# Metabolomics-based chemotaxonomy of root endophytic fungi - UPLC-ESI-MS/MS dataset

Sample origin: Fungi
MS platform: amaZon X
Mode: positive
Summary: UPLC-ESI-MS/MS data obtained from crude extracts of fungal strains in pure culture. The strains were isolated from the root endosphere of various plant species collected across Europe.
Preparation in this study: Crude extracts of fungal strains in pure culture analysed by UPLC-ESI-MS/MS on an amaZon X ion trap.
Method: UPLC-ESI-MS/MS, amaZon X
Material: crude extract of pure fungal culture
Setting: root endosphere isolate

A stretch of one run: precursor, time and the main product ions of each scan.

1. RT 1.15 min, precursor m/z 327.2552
165.022 (rel. int. 0.465) / 177.116 (rel. int. 0.376) / 191.142 (rel. int. 0.357) / 199.037 (rel. int. 1.000) / 224.115 (rel. int. 0.304) / 229.210 (rel. int. 0.544) / 229.989 (rel. int. 0.785) / 231.067 (rel. int. 0.707) / 233.130 (rel. int. 0.355) / 251.150 (rel. int. 0.438) / 253.046 (rel. int. 0.528) / 267.092 (rel. int. 0.574) / 283.051 (rel. int. 0.591) / 290.976 (rel. int. 0.465) / 299.022 (rel. int. 0.514) / 307.108 (rel. int. 0.448) / 308.044 (rel. int. 0.984) / 313.093 (rel. int. 0.469)

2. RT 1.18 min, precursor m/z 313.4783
103.065 (rel. int. 0.226) / 109.029 (rel. int. 0.189) / 117.084 (rel. int. 0.190) / 121.147 (rel. int. 0.226) / 137.175 (rel. int. 0.140) / 138.956 (rel. int. 0.176) / 150.147 (rel. int. 0.149) / 172.053 (rel. int. 0.210) / 208.053 (rel. int. 0.123) / 230.991 (rel. int. 0.128) / 238.303 (rel. int. 0.185) / 250.992 (rel. int. 0.185) / 267.197 (rel. int. 1.000) / 269.022 (rel. int. 0.299) / 280.023 (rel. int. 0.122) / 295.191 (rel. int. 0.208) / 295.899 (rel. int. 0.264) / 296.305 (rel. int. 0.428)

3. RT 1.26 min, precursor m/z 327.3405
131.053 (rel. int. 0.347) / 163.052 (rel. int. 0.300) / 183.067 (rel. int. 0.342) / 191.022 (rel. int. 1.000) / 197.865 (rel. int. 0.345) / 199.025 (rel. int. 0.465) / 230.072 (rel. int. 0.328) / 231.020 (rel. int. 0.589) / 236.959 (rel. int. 0.245) / 271.022 (rel. int. 0.274) / 278.022 (rel. int. 0.322) / 283.200 (rel. int. 0.852) / 291.014 (rel. int. 0.523) / 295.002 (rel. int. 0.444) / 308.206 (rel. int. 0.668) / 309.300 (rel. int. 0.321) / 310.022 (rel. int. 0.242) / 313.060 (rel. int. 0.564)

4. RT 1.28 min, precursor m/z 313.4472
105.116 (rel. int. 0.365) / 111.057 (rel. int. 0.319) / 123.125 (rel. int. 1.000) / 127.009 (rel. int. 0.305) / 151.084 (rel. int. 0.400) / 153.022 (rel. int. 0.249) / 163.100 (rel. int. 0.302) / 185.991 (rel. int. 0.321) / 219.147 (rel. int. 0.246) / 225.076 (rel. int. 0.511) / 227.085 (rel. int. 0.276) / 254.991 (rel. int. 0.261) / 257.116 (rel. int. 0.784) / 269.200 (rel. int. 0.717) / 278.147 (rel. int. 0.242) / 295.172 (rel. int. 0.528) / 296.338 (rel. int. 0.565) / 298.243 (rel. int. 0.292)

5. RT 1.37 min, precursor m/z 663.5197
336.084 (rel. int. 0.091) / 343.151 (rel. int. 0.116) / 462.961 (rel. int. 0.074) / 495.230 (rel. int. 0.421) / 496.195 (rel. int. 0.373) / 549.210 (rel. int. 0.145) / 551.225 (rel. int. 0.886) / 551.393 (rel. int. 0.130) / 552.166 (rel. int. 0.150) / 552.360 (rel. int. 0.125) / 553.247 (rel. int. 0.108) / 607.310 (rel. int. 1.000) / 608.368 (rel. int. 0.486) / 628.923 (rel. int. 0.076) / 635.490 (rel. int. 0.073) / 643.423 (rel. int. 0.080) / 643.678 (rel. int. 0.101) / 646.206 (rel. int. 0.084)

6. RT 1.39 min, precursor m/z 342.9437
119.954 (rel. int. 0.165) / 137.124 (rel. int. 0.338) / 198.897 (rel. int. 0.540) / 199.036 (rel. int. 0.182) / 231.010 (rel. int. 1.000) / 267.247 (rel. int. 0.243) / 285.207 (rel. int. 0.191) / 306.959 (rel. int. 0.172) / 310.973 (rel. int. 0.274) / 315.158 (rel. int. 0.265) / 323.046 (rel. int. 0.811) / 324.029 (rel. int. 0.156) / 324.191 (rel. int. 0.168) / 324.951 (rel. int. 0.175) / 325.245 (rel. int. 0.693) / 325.772 (rel. int. 0.192) / 326.165 (rel. int. 0.419) / 327.177 (rel. int. 0.214)

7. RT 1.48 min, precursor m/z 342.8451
102.928 (rel. int. 0.313) / 167.022 (rel. int. 0.403) / 173.084 (rel. int. 0.307) / 176.991 (rel. int. 0.550) / 179.074 (rel. int. 0.868) / 199.046 (rel. int. 0.839) / 231.069 (rel. int. 0.667) / 265.209 (rel. int. 0.277) / 285.099 (rel. int. 0.690) / 295.098 (rel. int. 0.293) / 297.303 (rel. int. 0.441) / 309.835 (rel. int. 0.565) / 311.026 (rel. int. 1.000) / 314.198 (rel. int. 0.294) / 323.211 (rel. int. 0.625) / 324.138 (rel. int. 0.333) / 325.292 (rel. int. 0.566) / 325.995 (rel. int. 0.475)

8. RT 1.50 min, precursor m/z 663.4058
332.013 (rel. int. 0.100) / 343.099 (rel. int. 0.109) / 359.115 (rel. int. 0.108) / 495.168 (rel. int. 0.320) / 496.190 (rel. int. 0.475) / 549.293 (rel. int. 0.219) / 551.283 (rel. int. 0.906) / 551.976 (rel. int. 0.119) / 552.218 (rel. int. 0.223) / 552.532 (rel. int. 0.246) / 599.182 (rel. int. 0.150) / 601.522 (rel. int. 0.152) / 607.316 (rel. int. 1.000) / 608.281 (rel. int. 0.362) / 637.334 (rel. int. 0.093) / 640.834 (rel. int. 0.089) / 644.950 (rel. int. 0.211) / 652.631 (rel. int. 0.114)

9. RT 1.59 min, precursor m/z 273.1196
135.172 (rel. int. 0.424) / 175.022 (rel. int. 0.396) / 177.119 (rel. int. 0.292) / 185.241 (rel. int. 0.551) / 189.116 (rel. int. 0.184) / 199.022 (rel. int. 0.450) / 203.103 (rel. int. 0.942) / 215.053 (rel. int. 0.170) / 221.032 (rel. int. 1.000) / 224.991 (rel. int. 0.420) / 229.053 (rel. int. 0.270) / 231.116 (rel. int. 0.270) / 237.116 (rel. int. 0.276) / 238.928 (rel. int. 0.224) / 244.991 (rel. int. 0.494) / 254.022 (rel. int. 0.323) / 255.272 (rel. int. 0.157) / 256.165 (rel. int. 0.393)

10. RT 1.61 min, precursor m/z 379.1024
125.055 (rel. int. 0.301) / 145.073 (rel. int. 0.370) / 158.116 (rel. int. 0.300) / 159.140 (rel. int. 0.747) / 171.076 (rel. int. 0.935) / 223.099 (rel. int. 0.462) / 235.032 (rel. int. 0.912) / 236.053 (rel. int. 0.312) / 251.121 (rel. int. 0.904) / 252.115 (rel. int. 0.594) / 253.158 (rel. int. 0.856) / 293.138 (rel. int. 0.439) / 309.180 (rel. int. 0.313) / 334.028 (rel. int. 0.389) / 359.941 (rel. int. 0.293) / 361.154 (rel. int. 1.000) / 362.009 (rel. int. 0.283) / 362.312 (rel. int. 0.453)

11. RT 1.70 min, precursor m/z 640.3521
196.167 (rel. int. 1.000) / 214.031 (rel. int. 0.719) / 310.190 (rel. int. 0.680) / 341.023 (rel. int. 0.573) / 369.272 (rel. int. 0.612) / 417.741 (rel. int. 0.463) / 422.773 (rel. int. 0.421) / 427.055 (rel. int. 0.404) / 444.116 (rel. int. 0.381) / 445.102 (rel. int. 0.512) / 476.928 (rel. int. 0.415) / 492.025 (rel. int. 0.459) / 527.181 (rel. int. 0.436) / 528.365 (rel. int. 0.675) / 538.678 (rel. int. 0.473) / 566.273 (rel. int. 0.445) / 577.401 (rel. int. 0.513) / 597.923 (rel. int. 0.411)

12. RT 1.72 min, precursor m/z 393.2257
146.959 (rel. int. 0.409) / 149.004 (rel. int. 0.356) / 248.087 (rel. int. 0.340) / 251.041 (rel. int. 0.541) / 256.303 (rel. int. 0.383) / 268.138 (rel. int. 1.000) / 269.118 (rel. int. 0.279) / 270.116 (rel. int. 0.259) / 291.053 (rel. int. 0.277) / 309.182 (rel. int. 0.240) / 309.359 (rel. int. 0.340) / 335.352 (rel. int. 0.588) / 350.866 (rel. int. 0.273) / 358.994 (rel. int. 0.250) / 363.258 (rel. int. 0.509) / 374.867 (rel. int. 0.490) / 375.991 (rel. int. 0.253) / 376.364 (rel. int. 0.518)
